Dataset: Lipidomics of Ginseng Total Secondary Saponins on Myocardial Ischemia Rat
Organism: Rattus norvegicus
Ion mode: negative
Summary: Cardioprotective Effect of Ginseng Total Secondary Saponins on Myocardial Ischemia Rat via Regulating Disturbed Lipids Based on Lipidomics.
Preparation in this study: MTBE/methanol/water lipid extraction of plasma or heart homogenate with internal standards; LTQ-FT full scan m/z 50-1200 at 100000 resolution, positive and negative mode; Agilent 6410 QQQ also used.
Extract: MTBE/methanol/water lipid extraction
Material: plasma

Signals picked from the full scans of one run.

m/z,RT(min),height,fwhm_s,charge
899.584,14.78,2.0e3,8,-
745.485,14.78,1.8e3,10,-
610.420,14.78,1.7e3,8,-
418.294,14.82,1.7e3,34,-
947.737,14.84,5.2e3,8,1
991.746,14.84,3.2e3,7,-
963.723,14.84,2.8e3,11,-
836.568,14.84,1.4e3,10,-
973.754,14.86,3.4e3,9,1
707.555,14.87,2.9e3,15,-
923.737,15.04,5.6e3,7,1
745.428,15.04,1.3e3,13,-
940.727,15.06,7.3e3,11,1
966.743,15.06,6.1e3,12,1
913.707,15.06,3.8e3,4,1
716.475,15.06,2.0e3,4,-
939.645,15.06,1.8e3,11,-
861.701,15.08,1.3e3,8,-
853.579,15.09,5.7e3,10,-
894.550,15.09,3.1e3,13,-
805.581,15.09,2.3e3,20,-
723.609,15.09,8.5e2,10,-
1013.830,15.11,1.1e4,8,1
740.493,15.11,5.4e3,9,-
896.773,15.11,3.6e3,5,-
898.581,15.11,2.8e3,10,-
836.568,15.11,1.4e3,16,-
713.474,15.13,1.2e4,10,1
791.491,15.15,2.7e3,11,-
939.724,15.17,5.2e3,10,-
845.567,15.17,2.0e3,7,-
949.753,15.20,4.5e3,7,1
916.727,15.20,3.5e3,9,-
568.363,15.20,2.4e3,11,-
923.584,15.20,1.7e3,7,-
889.709,15.22,2.1e3,7,-
899.736,15.24,7.6e3,8,1
828.579,15.24,1.4e3,12,-
856.598,15.33,2.8e3,13,-
804.564,15.33,1.3e3,7,-
976.837,15.35,9.5e3,7,1
792.532,15.35,2.6e3,12,-
899.584,15.35,1.3e3,16,-
418.293,15.37,1.8e3,8,-
870.550,15.38,2.6e3,23,-
951.824,15.38,2.5e3,8,-
816.533,15.38,2.1e3,26,-
854.576,15.42,2.5e3,12,-
745.426,15.42,1.6e3,13,-
819.552,15.44,2.0e3,19,-
895.551,15.44,1.6e3,13,-
792.494,15.44,9.4e2,8,-
922.583,15.46,3.6e3,19,-
966.663,15.48,1.7e3,9,-
505.333,15.49,2.5e3,17,-
940.648,15.49,2.0e3,26,-
852.580,15.49,2.0e3,5,-
942.742,15.51,3.3e3,12,-
781.463,15.51,2.0e3,11,-
968.759,15.53,2.0e3,11,-
828.569,15.53,1.8e3,17,-
853.579,15.57,9.9e3,23,-
741.497,15.57,5.0e3,17,-
939.645,15.57,4.2e3,27,-
1002.851,15.57,1.6e3,9,-
804.564,15.57,1.5e3,9,-
977.841,15.59,5.5e3,8,-
828.555,15.59,5.5e3,17,1
744.424,15.59,3.6e3,32,1
1119.908,15.60,2.0e3,12,1
600.391,15.62,2.3e3,14,-
627.409,15.66,1.6e3,13,-
847.582,15.69,1.3e3,13,-
891.724,15.73,5.1e3,8,1
832.612,15.73,1.5e3,8,-
831.662,15.73,1.1e3,11,-
901.752,15.75,6.9e3,8,1
918.743,15.75,6.0e3,8,1
944.759,15.77,2.1e3,8,-
828.580,15.79,1.9e3,28,-
816.533,15.79,1.4e3,10,-
951.679,15.80,1.8e3,17,-
852.579,15.84,2.4e3,9,-
804.564,15.86,1.3e3,5,-
968.824,15.90,4.8e3,8,-
792.494,15.90,2.5e3,4,-
964.837,15.90,2.3e3,4,-
923.586,15.90,1.9e3,21,-
969.827,15.91,4.8e3,8,1
942.808,15.91,3.2e3,4,-
905.580,15.91,2.5e3,13,-
995.843,15.91,2.5e3,8,-
895.553,15.93,1.5e3,11,-
844.565,15.95,2.1e3,21,-
610.419,15.99,2.1e3,26,-
748.569,16.06,1.8e3,12,-
745.484,16.08,1.9e3,15,-
804.563,16.08,1.1e3,8,-
954.853,16.10,5.5e3,8,1
939.644,16.10,4.0e3,32,-
418.294,16.10,1.6e3,69,-
1121.925,16.11,5.3e3,14,1
826.536,16.11,7.9e2,5,-
851.565,16.13,4.4e3,14,-
1004.867,16.13,4.0e3,9,-
836.568,16.13,2.0e3,39,-
928.837,16.15,3.2e3,8,-
879.597,16.15,2.3e3,39,-
828.570,16.15,2.1e3,24,-
995.842,16.17,3.2e3,8,1
1095.910,16.19,6.6e3,11,1
968.824,16.19,3.9e3,7,-
1069.892,16.22,3.1e3,8,-
992.868,16.22,1.0e3,5,-
956.824,16.26,2.5e3,8,1
816.533,16.28,1.4e3,16,-
844.566,16.30,1.6e3,11,-
845.677,16.37,1.8e3,17,-
954.852,16.41,2.8e3,9,-
745.485,16.42,1.7e3,12,-
601.395,16.42,1.4e3,13,-
942.852,16.46,4.6e3,8,1
792.533,16.46,1.6e3,19,-
820.565,16.46,1.6e3,11,-
852.580,16.48,2.4e3,9,-
951.680,16.48,1.8e3,20,-
792.494,16.48,1.4e3,20,-
895.553,16.50,2.3e3,5,-
830.565,16.50,1.3e3,34,-
844.564,16.50,1.1e3,7,-
1006.884,16.51,3.1e3,8,-
970.839,16.53,7.4e3,11,1
997.858,16.53,6.6e3,10,1
568.363,16.53,2.1e3,22,-
829.586,16.53,1.1e3,19,-
1048.856,16.55,4.8e3,8,1
490.433,16.55,2.7e3,5,-
828.580,16.59,1.4e3,11,-
742.500,16.64,2.7e3,10,-
930.852,16.70,5.0e3,11,1
505.333,16.72,2.5e3,40,-
805.580,16.72,2.1e3,8,-
805.412,16.72,1.4e3,12,-
904.836,16.73,2.2e3,7,-
845.569,16.75,1.4e3,9,-
792.533,16.77,2.2e3,30,-
956.868,16.79,1.0e4,9,1
999.883,16.79,1.6e3,5,-
1123.941,16.81,1.1e4,14,1
1006.884,16.81,2.0e3,9,1
997.859,16.82,4.8e3,11,1
994.883,16.84,9.5e3,12,1
970.839,16.84,6.5e3,11,1
966.663,16.84,1.6e3,28,-
713.443,16.84,1.0e3,12,-
1097.925,16.88,5.8e3,12,1
1048.856,16.88,4.4e3,9,1
981.842,16.88,3.8e3,9,1
805.581,16.88,2.4e3,9,-
856.598,16.88,2.2e3,19,-
828.580,16.92,1.6e3,7,-
837.571,16.97,1.6e3,8,-
745.484,16.99,1.6e3,14,-
736.481,17.01,1.5e3,14,-
930.852,17.04,2.7e3,7,-
966.664,17.04,2.6e3,12,-
555.304,17.04,1.6e3,12,-
918.852,17.08,3.0e3,10,-
852.579,17.10,1.8e3,5,-
956.868,17.13,3.0e3,10,-
994.884,17.17,7.1e3,11,1
870.550,17.19,2.6e3,22,-
836.568,17.19,2.2e3,27,-
1111.941,17.23,3.0e3,13,1
895.552,17.23,2.0e3,13,-
845.677,17.26,2.0e3,12,-
713.455,17.26,1.3e3,10,-
860.697,17.30,1.9e3,25,-
828.581,17.33,1.6e3,10,-
898.580,17.35,1.9e3,33,-
816.531,17.35,1.5e3,11,-
837.572,17.35,1.5e3,13,-
966.663,17.37,1.7e3,9,-
805.582,17.41,1.8e3,14,-
717.476,17.43,2.0e3,9,-
932.867,17.44,1.0e4,10,1
805.411,17.46,2.5e3,25,-
958.883,17.48,3.5e3,14,1
844.565,17.48,2.1e3,26,-
713.454,17.50,1.2e3,11,-
413.279,17.52,1.7e3,45,-
951.679,17.52,1.5e3,13,-
418.294,17.54,1.7e3,33,-
884.520,17.59,1.4e3,11,-
744.424,17.61,3.7e3,70,-
966.665,17.61,2.5e3,8,-
905.579,17.61,2.4e3,46,-
855.581,17.61,2.2e3,11,-
836.566,17.61,1.8e3,10,-
1125.957,17.63,7.0e3,14,1
